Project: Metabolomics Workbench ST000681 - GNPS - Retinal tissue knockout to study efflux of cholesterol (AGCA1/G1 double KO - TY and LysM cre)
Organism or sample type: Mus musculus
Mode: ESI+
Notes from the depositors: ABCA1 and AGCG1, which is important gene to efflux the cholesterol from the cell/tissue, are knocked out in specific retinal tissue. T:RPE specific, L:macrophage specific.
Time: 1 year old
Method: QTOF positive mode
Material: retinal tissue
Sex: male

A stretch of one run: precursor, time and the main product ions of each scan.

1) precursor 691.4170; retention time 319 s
(691.4126,771)
(688.5419,149)
(688.5129,87)
(632.5292,72)
(632.4866,59)
(632.3369,65)
(564.4401,142)
(564.3664,80)
(564.3352,184)
(413.2693,999)
(393.2920,87)
(366.3698,147)
(366.2689,190)
(346.1766,80)
(301.1405,465)
(280.1577,69)
(260.1694,71)
(235.1688,95)
(219.1752,287)
(205.0826,58)
(163.1154,84)
(71.0621,71)

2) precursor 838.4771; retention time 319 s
(838.4751,238)
(780.5471,23)
(778.5383,999)
(691.4047,11)
(649.5223,14)
(184.0740,233)

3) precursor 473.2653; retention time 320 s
(473.2599,216)
(417.3811,88)
(417.3625,76)
(417.3192,76)
(417.2800,91)
(417.2452,160)
(417.2335,91)
(417.1582,999)
(400.3339,90)
(361.0883,156)
(335.1780,75)
(313.1987,79)
(313.1451,125)
(279.1164,75)
(271.2036,92)
(229.0004,79)
(223.0544,84)
(205.0868,150)
(149.0221,608)
(147.1153,125)
(143.0671,116)
(59.0634,428)

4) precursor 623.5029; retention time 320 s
(623.5032,188)
(621.3454,999)
(565.2483,19)
(509.1814,20)
(417.1607,11)
(415.1803,61)
(337.1927,11)
(239.0849,22)
(229.0978,16)
(225.0681,17)

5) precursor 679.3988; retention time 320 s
(670.4646,354)
(653.4386,999)
(623.5038,37)
(623.3504,19)
(621.3417,121)
(533.3525,23)
(519.3653,44)
(385.2923,35)
(119.0856,55)
(59.0633,96)

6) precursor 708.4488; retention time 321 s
(704.5228,999)
(701.5565,499)
(679.3841,236)
(670.4647,47)
(653.4398,131)
(621.3658,14)
(621.3424,45)
(184.0733,410)
(88.1131,119)

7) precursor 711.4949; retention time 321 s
(711.4922,999)
(709.2280,10)
(708.5522,6)
(708.4317,104)
(704.5213,111)
(701.5581,56)
(679.3860,27)
(670.4623,6)
(653.4411,15)
(652.4660,13)
(621.3501,9)
(528.4670,7)
(184.0733,9)
(59.0636,54)

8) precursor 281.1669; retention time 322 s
(281.1649,19)
(279.1581,13)
(207.0900,20)
(205.0845,15)
(151.0283,124)
(150.0269,100)
(149.0235,999)
(121.0287,75)

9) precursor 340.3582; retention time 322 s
(340.3591,458)
(281.2119,21)
(281.1674,65)
(281.0987,21)
(279.1615,27)
(219.0542,11)
(209.0744,14)
(207.0917,70)
(206.0956,28)
(205.0852,51)
(151.0280,451)
(150.0271,373)
(149.0237,999)
(147.1095,13)
(137.0340,15)

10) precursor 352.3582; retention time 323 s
(352.3544,999)
(340.3563,577)
(340.2884,14)
(340.2307,29)
(334.3135,20)
(281.1989,13)
(281.1613,47)
(281.1315,16)
(279.0976,18)
(233.1826,12)
(219.0520,19)
(209.0757,19)
(207.0926,57)
(151.0281,188)
(150.0265,164)
(149.0224,392)
(115.0751,13)
(101.0583,37)
(87.0475,18)
(74.0975,161)
(59.0637,24)
(59.0519,14)

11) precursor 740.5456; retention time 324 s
(740.5357,222)
(728.5223,999)
(689.5573,608)
(669.4454,20)
(653.4330,21)
(625.5195,41)
(625.4858,11)
(184.0731,377)
(88.1127,31)

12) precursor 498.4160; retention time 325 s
(498.4173,78)
(481.4250,15)
(469.3597,660)
(469.3229,204)
(463.3744,170)
(429.3735,999)
(429.2441,26)
(413.2673,193)
(411.3733,27)
(411.3533,15)
(401.3485,20)
(373.3229,15)
(219.1452,16)
(211.0974,107)
(205.1236,19)
(203.1218,15)
(201.1332,19)
(193.0865,48)
(191.1046,17)
(177.0867,15)
(165.0906,282)
(163.1125,20)

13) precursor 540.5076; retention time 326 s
(540.5062,366)
(523.4270,81)
(523.3824,56)
(522.4229,36)
(522.4033,32)
(498.4294,54)
(498.3809,33)
(498.3583,41)
(498.3198,86)
(469.3629,824)
(469.3217,176)
(463.3817,314)
(429.3709,999)
(413.2646,239)
(411.3507,35)
(261.1217,44)
(253.1123,73)
(211.0951,98)
(208.1364,41)
(191.1069,83)
(165.0916,219)
(59.0638,471)

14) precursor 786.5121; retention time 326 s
(786.5121,755)
(754.5398,999)
(728.5199,28)
(645.4888,432)
(601.5201,241)
(540.5134,25)
(469.3797,11)
(469.3470,27)
(429.3742,35)
(184.0743,234)

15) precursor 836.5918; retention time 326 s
(788.5406,191)
(786.5101,92)
(778.5429,13)
(771.5175,91)
(754.5391,68)
(730.5393,21)
(695.4950,28)
(651.5292,161)
(647.4955,39)
(645.4893,68)
(603.5263,18)
(601.5183,32)
(599.5042,999)
(361.2720,12)
(313.2745,86)
(184.0726,13)

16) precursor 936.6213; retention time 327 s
(936.6209,319)
(908.5452,95)
(900.5539,60)
(878.5671,999)
(875.7617,12)
(841.4797,15)
(723.5352,124)
(717.4868,18)
(184.0735,90)

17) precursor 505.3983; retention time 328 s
(505.3974,120)
(500.4648,110)
(500.4310,344)
(500.3877,233)
(500.3702,235)
(483.3575,244)
(464.4455,893)
(447.4384,70)
(427.3944,111)
(427.3725,358)
(377.3437,64)
(315.2527,219)
(282.2922,76)
(282.2755,55)
(264.2718,999)
(233.1746,63)
(216.9806,109)
(216.1555,60)
(203.1291,383)
(175.1329,65)
(165.0894,106)
(59.0638,283)

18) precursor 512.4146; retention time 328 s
(505.4512,198)
(505.4049,104)
(505.3337,229)
(500.4369,461)
(500.3785,163)
(485.4423,123)
(485.3599,61)
(482.4150,81)
(464.4457,999)
(446.4304,118)
(444.3969,98)
(427.3888,151)
(427.3721,93)
(327.2084,67)
(325.3084,100)
(315.2478,156)
(282.2678,101)
(264.2728,968)
(252.2703,109)
(203.1287,211)
(177.1076,123)
(133.0903,112)

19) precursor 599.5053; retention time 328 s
(599.5045,999)
(512.4142,143)
(512.3615,111)
(512.3385,199)
(505.4465,210)
(505.3340,88)
(500.4342,94)
(500.4217,66)
(500.3795,187)
(483.3462,70)
(482.4522,85)
(465.3938,117)
(464.4669,91)
(464.4449,317)
(444.3871,62)
(427.3964,92)
(327.2020,105)
(313.2718,78)
(282.2751,122)
(264.2703,407)
(203.1469,60)
(203.1269,151)

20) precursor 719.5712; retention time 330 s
(719.5637,586)
(692.5195,999)
(692.3876,25)
(414.2611,13)
(413.2520,11)
(184.0738,773)

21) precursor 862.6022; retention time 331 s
(862.5895,149)
(854.5682,999)
(854.4846,12)
(850.5878,98)
(845.4681,12)
(832.5803,36)
(810.5266,438)
(805.5610,21)
(804.5497,521)
(719.5728,37)
(692.5258,30)
(677.5374,45)
(625.5158,568)
(339.2863,16)
(184.0733,307)

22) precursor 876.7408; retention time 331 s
(862.6449,48)
(862.6195,55)
(862.5913,86)
(862.5544,32)
(862.5227,29)
(854.5679,999)
(850.5837,140)
(832.5825,26)
(810.5222,442)
(805.5853,18)
(804.5524,884)
(719.5596,22)
(692.5363,19)
(692.5137,19)
(677.5439,154)
(669.5090,27)
(625.5190,414)
(615.5289,72)
(599.5132,62)
(599.4872,28)
(313.2790,24)
(184.0738,142)

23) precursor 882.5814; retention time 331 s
(882.5767,999)
(880.5765,887)
(697.5146,109)
(695.5056,25)
(186.0777,53)
(185.0767,105)
(184.0738,304)

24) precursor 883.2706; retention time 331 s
(880.5753,999)
(698.5226,142)
(697.5156,393)
(696.5214,15)
(695.5112,17)
(187.0807,20)
(186.0782,103)
(185.0773,121)
(184.0735,263)

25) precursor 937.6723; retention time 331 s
(883.5717,51)
(882.5782,126)
(880.5729,46)
(879.5691,999)
(878.5681,80)
(876.7648,10)
(752.5681,16)
(698.5132,19)
(697.5123,18)
(185.0768,14)
(184.0736,88)

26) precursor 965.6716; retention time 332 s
(937.6233,116)
(882.5758,20)
(879.5722,999)
(878.5680,179)
(752.5710,13)
(185.0759,12)
(184.0739,122)

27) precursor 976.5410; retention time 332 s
(976.5350,513)
(965.6675,11)
(937.6246,96)
(916.5094,11)
(882.5764,15)
(880.5745,24)
(879.5707,999)
(878.5661,320)
(752.5743,13)
(648.2996,11)
(550.3256,11)
(184.0744,30)

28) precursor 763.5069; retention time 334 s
(763.5032,708)
(752.5205,996)
(735.4951,124)
(705.5181,35)
(693.4453,72)
(623.4996,999)
(622.4861,452)
(621.4943,32)
(569.4515,68)
(563.5031,46)
(551.3491,22)
(551.3232,42)
(547.4700,19)
(495.2636,32)
(439.2044,48)
(407.2556,21)
(383.1422,15)
(338.2810,13)
(337.2728,14)
(313.2758,26)
(311.2346,13)
(184.0743,54)

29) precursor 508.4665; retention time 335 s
(508.4688,150)
(490.4792,261)
(490.4561,664)
(280.2599,215)
(262.2579,999)
(250.2532,105)
(118.1223,43)
(88.1110,50)
(59.0637,41)

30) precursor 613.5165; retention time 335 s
(613.5173,999)
(596.4373,13)
(553.3267,55)
(508.5017,22)
(508.4605,44)
(508.4503,12)
(508.3708,87)
(491.2955,37)
(490.5045,18)
(490.4644,223)
(327.2894,246)
(280.2792,22)
(280.2595,55)
(269.2194,14)
(262.2543,432)
(250.2564,35)
(203.1814,24)
(133.1009,24)
(123.1151,36)
(119.0840,17)
(67.0665,14)
(59.0626,12)
